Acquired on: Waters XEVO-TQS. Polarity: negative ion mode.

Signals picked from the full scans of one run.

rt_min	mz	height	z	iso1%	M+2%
5.25	282.902	9.3e6	-	-	-
5.25	123.939	8.4e6	-	-	-
5.25	205.311	8.3e6	-	-	-
5.25	123.747	7.3e6	-	-	-
5.25	124.067	7.3e6	-	-	-
5.25	123.555	6.2e6	-	-	-
5.25	123.619	6.2e6	-	-	-
5.25	123.491	5.0e6	-	-	-
5.25	123.363	4.7e6	-	-	-
5.25	207.488	3.9e6	-	-	-
5.25	254.606	3.9e6	-	-	-
5.25	283.670	3.4e6	-	-	-
5.25	221.828	2.8e6	-	-	-
5.25	204.863	2.5e6	-	-	-
5.25	312.990	2.5e6	-	-	-
5.25	151.277	2.4e6	-	-	-
5.25	292.184	2.3e6	-	-	-
5.25	256.462	2.3e6	-	-	-
5.25	314.526	2.2e6	-	-	-
5.25	117.345	2.0e6	-	-	-
5.29	292.633	5.4e6	-	-	-
5.29	255.566	4.4e6	-	-	-
5.29	200.573	4.2e6	-	-	-
5.29	301.467	3.9e6	-	-	-
5.29	283.862	2.8e6	-	-	-
5.29	314.142	2.2e6	-	-	-
5.29	150.573	2.1e6	-	-	-
5.29	201.406	1.9e6	-	-	-
5.33	204.223	7.3e6	-	-	-
5.33	201.214	4.7e6	-	-	-
5.33	126.180	4.4e6	-	-	-
5.33	305.820	4.4e6	-	-	-
5.33	450.237	3.3e6	-	-	-
5.33	449.917	3.3e6	-	-	-
5.33	200.509	3.0e6	-	-	-
5.33	338.597	2.7e6	-	-	-
5.33	293.145	2.5e6	-	-	-
5.33	223.429	2.3e6	-	-	-
5.33	225.669	2.2e6	-	-	-
5.33	255.950	1.9e6	-	-	-
5.33	256.142	1.8e6	-	-	-
5.33	301.147	1.7e6	-	-	-
5.38	283.094	1.0e7	-	-	-
5.38	125.860	7.4e6	-	-	-
5.38	207.616	6.2e6	-	-	-
5.38	216.386	5.8e6	-	-	-
5.38	200.765	5.7e6	-	-	-
5.38	164.850	5.7e6	-	-	-
5.38	164.658	5.7e6	-	-	-
5.38	200.958	5.1e6	-	-	-
5.38	164.722	4.8e6	-	-	-
5.38	114.336	4.7e6	-	-	-
5.38	164.914	4.6e6	-	-	-
5.38	125.476	4.6e6	-	-	-
5.38	165.234	4.5e6	-	-	-
5.38	164.978	4.3e6	-	-	-
5.38	292.505	4.2e6	-	-	-
5.38	216.322	3.5e6	-	-	-
5.38	296.346	2.8e6	-	-	-
5.38	301.211	2.5e6	-	-	-
5.38	256.526	2.3e6	-	-	-
5.38	478.275	2.2e6	-	-	-
5.38	478.083	2.1e6	-	-	-
5.38	221.636	2.1e6	-	-	-
5.38	297.370	1.9e6	-	-	-
5.38	120.802	1.5e6	-	-	-
5.42	206.143	1.1e7	-	-	-
5.42	203.326	1.1e7	-	-	-
5.42	255.118	9.8e6	-	-	-
5.42	283.350	9.4e6	-	-	-
5.42	200.894	6.5e6	-	-	-
5.42	203.262	5.9e6	-	-	-
5.42	294.233	4.6e6	-	-	-
5.42	206.271	4.6e6	-	-	-
5.42	125.412	3.7e6	-	-	-
5.42	339.237	3.4e6	-	-	-
5.42	127.845	3.0e6	-	-	-
5.42	128.101	2.6e6	-	-	-
5.42	478.467	1.9e6	-	-	-
5.42	121.122	1.9e6	-	-	-
5.42	62.283	1.9e6	-	-	-
5.42	204.671	1.4e6	-	-	-
5.46	282.774	8.4e6	-	-	-
5.46	254.862	7.7e6	-	-	-
5.46	254.798	7.5e6	-	-	-
5.46	324.641	4.4e6	-	-	-
5.46	165.170	3.7e6	-	-	-
5.46	150.957	3.7e6	-	-	-
5.46	292.312	3.6e6	-	-	-
5.46	338.981	3.5e6	-	-	-
5.46	314.334	2.8e6	-	-	-
5.46	284.502	2.4e6	-	-	-
5.46	255.694	2.4e6	-	-	-
5.46	302.043	2.3e6	-	-	-
5.46	207.296	2.3e6	-	-	-
5.46	478.531	1.9e6	-	-	-
5.51	216.514	9.9e6	-	-	-
5.51	283.478	7.9e6	-	-	-
5.51	125.988	7.4e6	-	-	-
5.51	124.131	6.4e6	-	-	-
5.51	126.244	3.2e6	-	-	-
5.51	223.877	3.1e6	-	-	-
5.51	127.973	2.7e6	-	-	-
5.51	297.178	2.7e6	-	-	-
5.51	284.118	2.6e6	-	-	-
5.51	216.258	2.4e6	-	-	-
5.51	449.725	1.9e6	-	-	-
5.55	216.578	1.1e7	-	-	-
5.55	283.286	1.0e7	-	-	-
5.55	165.042	4.7e6	-	-	-
5.55	450.366	3.3e6	-	-	-
5.55	282.582	3.1e6	-	-	-
5.55	283.798	2.4e6	-	-	-
5.55	256.014	1.9e6	-	-	-
5.55	225.605	1.8e6	-	-	-
5.55	204.735	1.4e6	-	-	-
5.60	283.030	1.0e7	-	-	-
5.60	217.283	8.3e6	-	-	-
5.60	210.945	7.0e6	-	-	-
5.60	217.347	5.8e6	-	-	-
5.60	178.742	5.7e6	-	-	-
5.60	211.009	5.6e6	-	-	-
5.60	210.625	4.8e6	-	-	-
5.60	210.881	4.5e6	-	-	-
5.60	296.730	4.0e6	-	-	-
5.60	213.249	3.3e6	-	-	-
5.60	217.411	2.8e6	-	-	-
5.60	222.020	2.6e6	-	-	-
5.60	223.493	2.6e6	-	-	-
5.60	221.956	2.2e6	-	-	-
5.60	304.156	2.0e6	-	-	-
5.60	338.533	1.8e6	-	-	-
5.64	217.219	9.8e6	-	-	-
5.64	211.137	7.6e6	-	-	-
5.64	210.817	5.6e6	-	-	-
5.64	210.753	4.4e6	-	-	-
5.64	294.169	4.3e6	-	-	-
5.64	150.637	2.9e6	-	-	-
5.64	224.069	2.0e6	-	-	-
5.64	394.738	1.5e6	-	-	-
5.64	301.147	1.5e6	-	-	-
5.68	201.022	5.7e6	-	-	-
5.68	147.051	4.7e6	-	-	-
5.68	208.128	4.0e6	-	-	-
5.68	314.462	3.8e6	-	-	-
5.68	450.558	2.8e6	-	-	-
5.68	201.342	2.7e6	-	-	-
5.68	284.310	2.3e6	-	-	-
5.68	94.680	2.0e6	-	-	-
5.73	114.400	1.1e7	-	-	-
5.73	205.247	7.4e6	-	-	-
5.73	255.502	6.0e6	-	-	-
5.73	450.109	3.6e6	-	-	-
5.73	164.529	2.1e6	-	-	-
5.73	298.522	1.8e6	-	-	-
5.77	146.923	3.6e6	-	-	-
5.77	256.206	2.3e6	-	-	-
5.77	256.270	1.5e6	-	-	-
5.77	174.837	1.5e6	-	-	-
5.82	208.000	4.4e6	-	-	-
5.82	301.851	3.7e6	-	-	-
5.82	314.590	3.2e6	-	-	-
5.86	292.569	3.7e6	-	-	-
5.86	314.526	3.5e6	-	-	-
5.86	205.183	2.2e6	-	-	-
5.86	477.827	2.0e6	-	-	-
5.86	94.744	1.9e6	-	-	-
5.90	255.182	8.7e6	-	-	-
5.90	126.116	6.3e6	-	-	-
5.90	213.185	4.1e6	-	-	-
5.90	449.853	3.5e6	-	-	-
5.95	282.710	7.3e6	-	-	-
5.95	255.438	7.0e6	-	-	-
5.95	201.086	4.9e6	-	-	-
5.95	256.142	2.4e6	-	-	-
5.95	477.955	2.4e6	-	-	-
5.95	477.763	1.6e6	-	-	-
5.99	115.296	8.6e6	-	-	-
5.99	314.270	3.2e6	-	-	-
5.99	478.339	3.1e6	-	-	-
5.99	116.320	3.0e6	-	-	-
5.99	215.298	1.3e6	-	-	-
6.04	61.771	4.0e6	-	-	-
6.04	293.081	3.7e6	-	-	-
6.04	293.017	3.5e6	-	-	-
6.04	223.429	3.0e6	-	-	-
6.04	296.218	2.3e6	-	-	-
6.04	164.465	1.9e6	-	-	-
6.04	225.861	1.7e6	-	-	-
6.04	221.700	1.5e6	-	-	-
6.08	255.374	7.8e6	-	-	-
6.08	62.027	5.9e6	-	-	-
6.08	61.899	5.5e6	-	-	-
6.08	207.744	4.8e6	-	-	-
6.08	339.365	3.2e6	-	-	-
6.08	146.923	3.0e6	-	-	-
6.08	255.630	2.6e6	-	-	-
6.08	313.054	2.5e6	-	-	-
6.08	478.083	2.3e6	-	-	-
6.08	478.595	1.7e6	-	-	-
6.12	450.302	4.6e6	-	-	-
6.12	207.552	4.1e6	-	-	-
6.12	208.192	2.9e6	-	-	-
6.12	283.926	2.3e6	-	-	-
6.12	127.717	1.7e6	-	-	-
6.17	62.155	4.8e6	-	-	-
6.17	292.825	4.6e6	-	-	-
6.17	207.424	3.6e6	-	-	-
6.17	450.045	3.5e6	-	-	-
6.17	146.731	2.7e6	-	-	-
6.17	478.467	2.6e6	-	-	-
6.17	95.000	2.5e6	-	-	-
6.17	255.950	1.9e6	-	-	-
6.17	146.859	1.9e6	-	-	-
6.17	227.910	1.8e6	-	-	-
6.17	217.859	1.7e6	-	-	-
6.21	283.414	8.0e6	-	-	-
6.21	206.207	8.0e6	-	-	-
6.21	207.808	6.1e6	-	-	-
6.21	296.474	3.8e6	-	-	-
6.21	292.377	3.8e6	-	-	-
6.21	292.953	3.7e6	-	-	-
6.21	301.339	3.5e6	-	-	-
6.21	314.398	3.3e6	-	-	-
6.21	292.249	3.0e6	-	-	-
6.21	449.789	3.0e6	-	-	-
6.21	135.079	2.5e6	-	-	-
6.21	134.695	2.5e6	-	-	-
6.21	151.213	2.4e6	-	-	-
6.21	95.064	2.4e6	-	-	-
6.21	450.622	1.9e6	-	-	-
6.21	255.886	1.9e6	-	-	-
6.21	325.601	1.8e6	-	-	-
6.21	206.975	1.4e6	-	-	-
6.26	61.835	4.3e6	-	-	-
6.26	292.697	4.0e6	-	-	-
6.26	207.360	3.6e6	-	-	-
6.26	478.211	3.0e6	-	-	-
6.26	164.593	2.2e6	-	-	-
6.26	401.523	2.0e6	-	-	-
6.26	392.305	2.0e6	-	-	-
6.26	450.558	1.9e6	-	-	-
6.26	146.667	1.7e6	-	-	-
6.26	120.930	1.5e6	-	-	-
6.26	401.203	1.5e6	-	-	-
6.30	296.410	3.2e6	-	-	-
6.30	255.758	2.5e6	-	-	-
6.30	94.872	2.5e6	-	-	-
6.30	165.234	2.4e6	-	-	-
6.30	310.301	2.2e6	-	-	-
6.30	392.689	1.5e6	-	-	-
6.30	477.827	1.5e6	-	-	-
6.34	292.761	5.7e6	-	-	-
6.34	204.287	4.4e6	-	-	-
6.34	204.863	2.4e6	-	-	-
6.34	173.044	2.2e6	-	-	-
6.34	174.965	2.1e6	-	-	-
6.34	204.671	2.1e6	-	-	-
6.34	449.725	2.1e6	-	-	-
6.34	478.403	1.9e6	-	-	-
6.34	150.573	1.6e6	-	-	-
6.34	401.587	1.6e6	-	-	-
6.39	311.133	6.4e6	-	-	-
6.39	125.540	6.2e6	-	-	-
6.39	303.772	5.8e6	-	-	-
6.39	207.936	5.2e6	-	-	-
6.39	296.794	4.7e6	-	-	-
6.39	310.429	3.0e6	-	-	-
6.39	296.282	3.0e6	-	-	-
6.39	311.518	2.3e6	-	-	-
6.39	205.119	2.2e6	-	-	-
6.39	302.043	2.1e6	-	-	-
6.39	392.497	1.9e6	-	-	-
6.39	478.531	1.5e6	-	-	-
6.43	255.054	8.1e6	-	-	-
6.43	115.360	3.4e6	-	-	-
6.43	284.438	1.8e6	-	-	-
6.43	302.107	1.8e6	-	-	-
6.43	306.076	1.2e6	-	-	-
6.47	207.872	6.3e6	-	-	-
6.47	126.052	6.3e6	-	-	-
6.47	292.889	5.3e6	-	-	-
6.47	294.361	4.5e6	-	-	-
6.47	304.092	2.7e6	-	-	-
6.47	125.348	2.4e6	-	-	-
6.47	284.182	2.0e6	-	-	-
6.47	207.296	1.8e6	-	-	-
6.47	305.116	1.6e6	-	-	-
6.47	132.966	1.6e6	-	-	-
6.52	208.064	4.4e6	-	-	-
6.52	61.707	3.7e6	-	-	-
6.52	296.346	3.1e6	-	-	-
6.52	172.788	2.5e6	-	-	-
6.52	392.625	2.4e6	-	-	-
6.52	392.561	2.3e6	-	-	-
6.52	94.744	2.0e6	-	-	-
6.52	175.093	1.6e6	-	-	-
6.56	303.259	5.3e6	-	-	-
6.56	61.963	5.2e6	-	-	-
6.56	61.579	3.7e6	-	-	-
6.56	217.987	3.5e6	-	-	-
6.56	62.283	3.1e6	-	-	-
6.56	61.515	2.6e6	-	-	-
6.56	478.019	2.0e6	-	-	-
6.56	172.916	1.6e6	-	-	-
6.61	217.667	4.6e6	-	-	-
6.61	217.859	3.9e6	-	-	-
6.61	217.603	3.3e6	-	-	-
6.61	292.184	2.9e6	-	-	-
6.61	218.115	2.8e6	-	-	-
6.61	282.582	2.4e6	-	-	-
6.61	218.243	2.2e6	-	-	-
6.61	94.936	2.2e6	-	-	-
6.61	94.680	2.2e6	-	-	-
6.61	477.955	2.2e6	-	-	-
6.65	61.643	3.8e6	-	-	-
6.65	450.173	3.6e6	-	-	-
6.65	62.219	3.5e6	-	-	-
6.65	339.301	3.0e6	-	-	-
6.65	218.371	2.4e6	-	-	-
6.65	218.307	2.0e6	-	-	-
6.65	218.947	1.9e6	-	-	-
6.65	283.862	1.8e6	-	-	-
6.69	62.091	4.1e6	-	-	-
6.69	151.277	1.8e6	-	-	-
6.78	311.326	4.2e6	-	-	-
6.83	99.290	1.1e7	-	-	-
6.83	257.487	1.1e7	-	-	-
6.83	273.043	1.0e7	-	-	-
6.83	273.107	9.2e6	-	-	-
6.83	314.654	9.0e6	-	-	-
6.83	272.659	9.0e6	-	-	-
6.83	272.915	8.9e6	-	-	-
6.83	272.979	8.7e6	-	-	-
6.83	272.851	8.5e6	-	-	-
6.83	390.897	7.7e6	-	-	-
6.83	272.787	7.5e6	-	-	-
6.83	390.961	7.5e6	-	-	-
6.83	390.577	7.1e6	-	-	-
6.83	390.705	7.0e6	-	-	-
6.83	391.025	6.9e6	-	-	-
6.83	390.833	6.8e6	-	-	-
6.83	314.847	6.7e6	-	-	-
6.83	390.513	6.7e6	-	-	-
6.83	310.621	6.7e6	-	-	-
6.83	314.526	6.5e6	-	-	-
6.83	314.334	6.1e6	-	-	-
6.83	272.467	6.0e6	-	-	-
6.83	221.700	6.0e6	-	-	-
6.83	273.235	6.0e6	-	-	-
6.83	258.063	5.8e6	-	-	-
6.83	390.641	5.8e6	-	-	-
6.83	99.354	5.7e6	-	-	-
6.83	272.403	5.6e6	-	-	-
6.83	119.201	5.5e6	-	-	-
6.83	391.089	5.0e6	-	-	-
6.83	390.769	4.6e6	-	-	-
6.83	390.385	4.5e6	-	-	-
6.83	119.009	4.4e6	-	-	-
6.83	118.817	4.0e6	-	-	-
6.83	316.895	3.9e6	-	-	-
6.83	119.265	3.8e6	-	-	-
6.83	74.064	3.5e6	-	-	-
6.83	316.959	3.4e6	-	-	-
6.83	401.523	3.3e6	-	-	-
6.83	325.537	3.2e6	-	-	-
6.83	258.767	3.1e6	-	-	-
6.83	338.661	3.0e6	-	-	-
6.83	273.363	2.8e6	-	-	-
6.83	118.561	2.3e6	-	-	-
6.83	224.197	2.0e6	-	-	-
6.83	394.354	2.0e6	-	-	-
6.83	259.023	1.8e6	-	-	-
6.83	401.331	1.8e6	-	-	-
6.87	212.865	1.3e7	-	-	-
6.87	215.042	1.2e7	-	-	-
6.87	98.522	1.1e7	-	-	-
6.87	272.723	9.5e6	-	-	-
6.87	272.595	8.4e6	-	-	-
6.87	314.782	7.1e6	-	-	-
6.87	312.350	6.7e6	-	-	-
6.87	310.877	6.5e6	-	-	-
6.87	312.286	6.3e6	-	-	-
6.87	225.797	6.3e6	-	-	-
6.87	310.557	6.2e6	-	-	-
6.87	225.605	6.0e6	-	-	-
6.87	273.171	5.8e6	-	-	-
6.87	325.217	5.3e6	-	-	-
6.87	312.158	5.2e6	-	-	-
6.87	221.508	5.0e6	-	-	-
6.87	221.956	4.9e6	-	-	-
6.87	278.613	4.8e6	-	-	-
6.87	278.741	4.8e6	-	-	-
6.87	221.316	4.4e6	-	-	-
6.87	278.933	4.3e6	-	-	-
6.87	391.217	4.3e6	-	-	-
6.87	301.659	4.2e6	-	-	-
6.87	224.133	4.0e6	-	-	-
6.87	118.945	4.0e6	-	-	-
6.87	301.595	4.0e6	-	-	-
